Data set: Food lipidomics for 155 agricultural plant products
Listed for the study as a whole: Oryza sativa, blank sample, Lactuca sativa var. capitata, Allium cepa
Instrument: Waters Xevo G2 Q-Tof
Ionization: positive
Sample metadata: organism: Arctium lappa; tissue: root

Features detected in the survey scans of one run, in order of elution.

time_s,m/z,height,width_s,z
430,689.500,4.1e2,3,-
430,139.122,3.7e2,7,-
430,947.765,3.0e2,6,-
431,768.675,9.3e2,2,-
431,1006.808,8.7e2,6,1
431,964.762,7.4e2,3,-
431,170.138,6.4e2,6,-
431,911.654,5.5e2,6,-
431,674.634,5.4e2,3,-
431,190.956,4.9e2,5,-
431,978.770,3.8e2,3,-
431,207.160,3.2e2,7,-
431,689.586,2.8e2,6,-
431,911.666,5.9e2,7,-
431,758.597,4.0e2,3,-
431,125.110,3.6e2,2,-
431,713.499,2.7e2,5,-
432,752.672,5.9e2,3,-
432,695.461,4.8e2,8,-
433,395.375,6.2e2,3,-
433,398.387,6.0e2,4,-
433,871.584,5.3e2,4,-
433,872.640,3.7e2,3,-
433,717.429,2.8e2,4,-
433,752.685,9.4e2,2,-
433,751.666,6.4e2,3,-
433,169.134,6.4e2,2,-
433,675.619,5.6e2,6,-
433,279.160,3.7e2,4,-
434,852.709,6.0e2,2,-
434,688.479,4.5e2,4,-
434,564.542,4.1e2,3,-
434,880.735,4.0e2,2,-
434,396.372,3.0e2,5,-
434,149.025,7.5e2,19,-
434,395.361,7.2e2,2,-
434,919.747,6.3e2,2,-
434,783.565,4.8e2,2,-
434,918.757,4.3e2,1,-
434,712.497,8.2e2,5,-
434,167.034,4.5e2,2,-
434,188.960,9.1e2,3,-
434,758.582,3.8e2,2,-
434,1464.967,3.6e2,4,-
434,713.484,3.2e2,2,-
434,716.512,2.7e2,3,-
435,920.765,5.8e2,2,-
435,691.532,4.8e2,2,-
435,712.471,4.5e2,4,-
435,894.746,4.0e2,1,-
435,575.505,3.2e2,5,-
435,338.348,3.0e2,2,-
435,852.694,4.7e2,2,-
435,673.481,4.0e2,2,-
435,892.753,2.8e2,2,-
436,1467.016,5.1e2,3,-
436,128.106,3.0e2,2,-
436,695.440,2.8e2,2,-
436,738.662,5.5e2,1,-
436,710.491,4.2e2,2,-
436,871.560,4.0e2,2,-
436,756.550,3.1e2,1,-
436,691.501,9.1e2,5,-
436,536.426,4.4e2,2,-
436,129.103,4.1e2,7,-
436,782.565,3.8e2,2,-
436,783.579,3.7e2,1,-
436,537.425,2.8e2,2,-
437,397.368,4.2e2,1,-
437,580.565,3.5e2,8,-
437,752.673,3.5e2,2,-
437,893.549,3.5e2,1,-
437,715.504,8.0e2,3,-
437,691.514,3.5e2,2,-
437,564.531,3.0e2,3,-
437,717.443,2.9e2,3,-
438,295.228,6.9e2,2,-
438,780.551,4.0e2,3,-
438,118.087,3.2e2,2,-
438,563.540,7.1e2,4,1
438,219.175,2.7e2,3,-
438,188.963,7.6e2,4,-
438,1468.010,4.5e2,4,-
438,735.642,4.1e2,1,-
438,1465.014,2.7e2,8,1
438,125.109,2.7e2,2,-
439,190.960,9.5e2,8,-
439,758.577,5.3e2,1,-
439,716.545,4.7e2,3,-
439,688.494,6.2e2,3,-
439,199.169,3.2e2,2,-
439,139.125,2.9e2,5,-
439,139.044,4.4e2,2,-
439,868.727,2.8e2,3,-
439,338.343,3.1e2,3,-
440,928.787,5.9e2,6,-
440,688.651,4.5e2,2,-
440,781.557,3.4e2,7,-
440,715.526,4.9e2,2,-
440,893.754,4.8e2,1,-
440,866.728,7.1e2,3,-
440,712.488,7.1e2,11,-
440,719.457,5.7e2,2,-
440,695.460,5.1e2,17,1
440,171.150,4.1e2,1,-
440,688.484,3.8e2,7,-
440,783.577,3.3e2,4,-
441,1462.989,3.6e2,2,-
441,279.153,3.0e2,3,-
441,716.523,4.5e2,16,-
441,338.337,3.7e2,3,-
441,563.529,5.4e2,3,-
441,780.563,4.5e2,2,-
441,1468.007,3.8e2,2,-
441,550.551,6.9e2,3,-
442,170.128,9.4e2,9,-
442,697.486,7.4e2,2,-
442,782.554,6.5e2,1,-
442,691.511,5.6e2,2,-
442,1444.033,4.7e2,2,-
442,713.484,3.6e2,5,-
442,935.772,4.3e2,2,-
442,599.514,3.1e2,2,-
443,147.931,7.2e2,3,-
443,167.036,3.8e2,8,-
443,171.148,3.3e2,2,-
443,550.564,4.5e2,4,-
445,966.771,7.7e2,8,-
445,907.748,6.5e2,8,-
445,673.479,4.1e2,4,-
445,599.499,2.8e2,6,-
445,1449.974,2.8e2,5,-
446,691.595,8.6e2,8,-
446,1010.852,5.6e2,7,-
446,139.121,4.3e2,7,-
446,976.794,3.5e2,5,-
446,983.599,9.0e2,6,-
446,948.801,6.4e2,5,-
446,871.571,6.4e2,4,-
446,893.601,5.6e2,7,-
446,750.658,5.3e2,4,-
446,749.653,4.8e2,6,-
446,893.555,4.6e2,6,-
446,915.691,3.8e2,7,-
446,919.756,2.8e2,5,-
447,896.762,8.1e2,9,-
447,892.498,4.3e2,5,-
448,170.135,8.7e2,3,-
448,981.791,7.1e2,6,-
448,711.458,4.0e2,3,-
448,908.766,3.4e2,8,-
449,937.812,3.3e2,5,-
449,691.495,3.5e2,3,-
449,171.146,3.3e2,4,-
449,392.276,3.2e2,3,-
449,697.481,2.7e2,9,-
450,705.654,6.1e2,3,-
450,128.105,4.2e2,5,-
450,950.780,4.2e2,2,-
450,855.751,4.0e2,6,-
450,758.551,3.5e2,10,-
451,856.733,5.8e2,4,-
451,129.106,2.8e2,9,-
451,793.502,2.7e2,4,-
451,673.467,2.7e2,3,-
451,872.565,3.0e2,2,-
452,183.145,3.7e2,2,-
452,893.540,3.6e2,3,-
452,886.689,2.7e2,2,-
452,149.933,9.5e2,4,-
452,536.440,9.4e2,3,-
452,897.682,6.2e2,2,-
452,575.493,4.0e2,3,-
452,872.627,3.1e2,5,-
452,712.486,9.0e2,5,1
452,942.806,7.3e2,3,-
452,149.029,4.0e2,2,-
452,692.540,4.0e2,2,-
453,943.820,8.5e2,2,-
453,871.576,7.3e2,2,-
453,950.769,4.7e2,1,-
453,923.786,4.6e2,4,-
453,537.438,3.9e2,2,-
453,924.811,3.3e2,2,-
453,188.956,8.6e2,3,-
453,190.958,7.3e2,4,-
453,149.020,6.3e2,1,-
453,842.725,4.4e2,2,-
453,855.726,4.2e2,1,-
454,758.566,6.4e2,3,-
454,894.739,4.0e2,2,-
454,125.113,3.3e2,2,-
454,338.339,4.6e2,4,-
454,688.512,3.1e2,3,-
454,537.450,4.5e2,5,-
454,392.275,3.9e2,2,-
454,111.093,2.8e2,2,-
454,886.649,2.8e2,2,-
455,279.161,3.7e2,3,-
455,843.729,3.6e2,1,-
455,881.758,4.2e2,2,-
455,908.746,3.2e2,1,-
455,717.437,4.3e2,3,-
455,167.037,3.2e2,2,-
455,948.779,4.4e2,2,-
456,686.646,3.3e2,4,-
456,922.775,2.8e2,1,-
456,691.514,4.5e2,5,-
456,759.572,2.8e2,2,-
456,149.934,7.3e2,3,-
456,712.495,7.1e2,3,-
456,169.135,7.2e2,3,-
456,756.557,3.8e2,3,-
457,688.494,4.4e2,3,-
457,691.497,3.4e2,8,-
457,575.508,2.9e2,5,-
457,695.478,6.6e2,1,-
457,129.103,3.6e2,6,-
457,754.693,3.3e2,3,-
457,692.513,2.8e2,2,-
457,911.774,4.1e2,2,-
457,782.570,4.0e2,3,-
457,716.519,3.5e2,2,-
458,147.931,8.4e2,3,-
458,190.959,7.4e2,2,-
458,873.681,3.3e2,5,-
458,714.524,6.2e2,4,-
458,908.770,5.5e2,2,-
458,907.745,4.8e2,2,-
458,947.775,4.1e2,3,-
458,241.200,4.1e2,2,-
458,139.123,3.2e2,5,-
458,695.459,6.2e2,2,-
458,911.794,3.2e2,7,-
459,712.485,8.0e2,7,-
459,694.628,4.3e2,5,-
459,575.496,3.2e2,7,-
459,149.028,5.1e2,6,-
460,1026.839,4.1e2,6,-
460,1058.295,3.3e2,5,-
460,1057.327,2.8e2,6,-
460,158.151,2.7e2,5,-
460,599.513,2.7e2,8,-
462,968.797,9.5e2,7,-
462,982.809,7.6e2,6,1
462,1025.877,5.4e2,6,1
462,950.756,4.9e2,6,-
462,983.657,4.4e2,6,-
462,713.500,3.6e2,8,-
463,985.628,8.5e2,5,-
463,901.737,4.9e2,7,-
463,697.469,4.0e2,11,1
463,996.830,3.6e2,4,-
463,956.860,3.4e2,4,-
464,780.719,3.4e2,6,-
464,149.932,5.6e2,5,-
465,537.438,4.1e2,9,-
465,125.099,3.8e2,4,-
465,151.120,3.4e2,3,-
466,690.519,8.7e2,6,-
466,125.107,4.4e2,10,-
466,884.745,5.6e2,2,-
466,780.540,4.8e2,3,-
466,688.497,4.6e2,6,-
466,994.316,3.6e2,2,-
466,167.035,2.8e2,5,-
467,880.724,4.1e2,3,-
467,996.340,3.4e2,4,-
467,712.499,7.8e2,2,-
467,885.773,4.3e2,3,-
467,697.478,2.9e2,5,-
467,149.022,9.1e2,4,-
467,536.423,8.5e2,2,-
467,881.713,3.5e2,4,-
467,871.598,3.3e2,3,-
468,758.551,3.7e2,2,-
468,758.577,3.6e2,8,-
468,169.133,4.7e2,10,-
468,427.364,4.0e2,2,-
468,898.780,3.8e2,2,-
468,715.508,4.9e2,6,-
468,769.687,3.9e2,2,-
468,998.835,3.9e2,2,-
469,924.803,9.2e2,8,1
469,147.929,8.5e2,3,-
469,190.960,7.7e2,2,-
469,392.288,4.1e2,3,-
469,279.152,2.8e2,2,-
469,118.085,2.7e2,13,-
469,707.648,9.1e2,4,1
469,190.954,8.1e2,2,-
469,872.587,4.0e2,8,-
469,199.169,3.6e2,5,-
469,167.032,3.1e2,5,-
469,692.521,2.8e2,3,-
469,129.102,3.2e2,2,-
469,716.514,3.0e2,4,-
470,808.695,6.8e2,2,-
470,880.713,3.1e2,2,1
470,151.121,2.8e2,2,-
470,199.175,3.4e2,2,-
470,171.149,3.3e2,3,-
470,688.487,3.3e2,4,-
470,895.758,4.9e2,1,-
470,696.464,3.6e2,5,-
470,697.480,3.2e2,4,-
470,859.517,3.1e2,3,-
470,769.724,2.7e2,3,-
471,749.631,5.3e2,4,-
471,207.158,3.1e2,5,-
471,169.129,6.9e2,3,-
471,338.341,4.8e2,6,-
471,708.642,4.5e2,4,-
471,797.517,3.5e2,2,-
471,712.497,7.3e2,2,-
471,808.718,4.7e2,2,-
471,758.586,3.3e2,3,-
472,768.720,6.9e2,4,-
472,695.460,4.9e2,6,-
472,688.511,4.5e2,3,-
472,771.603,4.1e2,4,-
472,780.562,4.0e2,2,-
472,719.467,3.9e2,3,-
472,949.815,4.5e2,3,-
472,241.202,3.9e2,1,-
472,872.612,3.4e2,2,-
472,695.482,3.3e2,2,-
472,782.568,3.9e2,1,-
472,708.677,3.4e2,2,-
472,936.792,2.9e2,2,-
472,691.512,5.2e2,9,-
472,716.527,4.6e2,2,-
473,190.958,8.8e2,1,-
473,149.926,5.4e2,2,-
473,147.936,4.2e2,2,-
473,806.737,5.0e2,3,-
473,871.577,4.7e2,4,-
473,118.085,7.2e2,1,-
473,950.800,7.1e2,3,-
473,1315.020,4.3e2,2,-
473,695.472,4.1e2,10,-
473,750.635,4.0e2,1,-
473,128.106,3.8e2,2,-
473,149.021,6.7e2,4,-
473,111.091,3.6e2,7,-
475,987.844,8.4e2,4,-
475,954.821,4.8e2,4,1
475,1000.854,4.7e2,5,-
475,891.701,4.5e2,6,-
475,171.152,2.8e2,4,-
476,914.796,8.8e2,6,-
476,691.490,3.9e2,6,-
476,782.582,3.3e2,4,-
476,575.505,3.2e2,4,-
476,717.469,2.9e2,5,-
477,952.805,8.3e2,7,-
477,926.796,6.7e2,8,-
477,897.615,2.9e2,6,-
479,918.708,7.7e2,4,1
479,942.812,7.2e2,7,-
479,970.817,6.4e2,6,1
479,987.642,4.6e2,6,1
479,892.691,3.0e2,6,-
480,169.133,5.5e2,10,-
480,188.962,5.0e2,7,-
480,716.513,3.6e2,6,-
480,139.117,3.6e2,9,-
480,886.769,2.8e2,8,-
480,998.827,2.8e2,5,-
480,984.837,7.0e2,6,-
480,794.728,5.7e2,4,1
480,1027.886,5.6e2,3,-
480,968.820,5.3e2,7,-
480,537.449,3.5e2,5,-
480,765.505,3.1e2,6,-
481,953.856,3.0e2,5,-
482,922.758,7.2e2,3,-
482,691.517,5.1e2,9,-
482,715.521,4.4e2,12,-
482,871.592,3.6e2,5,-
483,1130.349,5.7e2,3,-
483,1130.295,3.8e2,3,-
483,926.833,3.6e2,3,-
483,941.800,4.6e2,2,-
483,129.107,4.3e2,2,-
483,950.817,3.2e2,3,-
483,894.549,3.0e2,2,-
483,822.723,4.0e2,2,-
483,1128.324,8.8e2,5,-
483,1130.326,8.3e2,6,1
483,871.578,3.2e2,3,-
483,808.747,3.1e2,2,-
484,885.807,5.7e2,2,-
484,780.555,4.4e2,2,-
484,279.154,4.3e2,2,-
484,129.100,4.1e2,6,-
484,167.034,3.9e2,14,-
484,782.578,2.9e2,2,-
484,719.473,4.3e2,1,-
484,911.781,3.8e2,2,-
